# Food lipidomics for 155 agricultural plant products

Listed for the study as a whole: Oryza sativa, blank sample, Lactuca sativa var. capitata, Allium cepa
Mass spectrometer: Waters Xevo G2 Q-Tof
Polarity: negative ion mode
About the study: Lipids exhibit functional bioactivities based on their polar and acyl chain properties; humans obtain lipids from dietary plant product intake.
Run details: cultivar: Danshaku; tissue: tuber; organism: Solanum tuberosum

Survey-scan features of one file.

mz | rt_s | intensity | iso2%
142.884 | 531 | 2.2e2 | -
671.454 | 532 | 5.0e2 | -
134.036 | 532 | 2.7e2 | -
159.973 | 532 | 1.4e2 | -
195.809 | 532 | 3.1e2 | -
318.723 | 532 | 1.6e2 | -
142.880 | 533 | 3.7e2 | -
106.041 | 533 | 2.0e2 | -
162.892 | 533 | 1.2e2 | -
136.055 | 533 | 1.3e2 | -
695.471 | 534 | 3.1e2 | -
160.848 | 534 | 1.8e2 | -
200.860 | 534 | 1.8e2 | -
130.037 | 534 | 1.3e2 | -
221.840 | 535 | 3.7e2 | -
123.053 | 535 | 1.3e2 | -
195.814 | 536 | 2.3e2 | -
324.716 | 536 | 1.9e2 | -
180.860 | 536 | 1.3e2 | -
161.889 | 536 | 9.7e1 | -
142.885 | 536 | 2.9e2 | -
255.819 | 536 | 1.5e2 | -
144.881 | 536 | 3.5e2 | -
187.940 | 536 | 2.5e2 | -
300.198 | 536 | 1.7e2 | -
428.626 | 537 | 1.5e2 | -
199.807 | 537 | 1.5e2 | -
148.054 | 537 | 1.6e2 | -
257.819 | 537 | 1.4e2 | -
243.901 | 538 | 3.8e2 | -
160.893 | 538 | 1.8e2 | -
324.717 | 538 | 1.4e2 | -
109.037 | 538 | 3.6e2 | -
430.634 | 538 | 1.2e2 | -
195.815 | 539 | 3.8e2 | -
199.800 | 539 | 3.8e2 | -
257.808 | 539 | 3.7e2 | -
124.055 | 539 | 2.2e2 | -
288.754 | 539 | 1.4e2 | -
112.998 | 539 | 1.1e2 | -
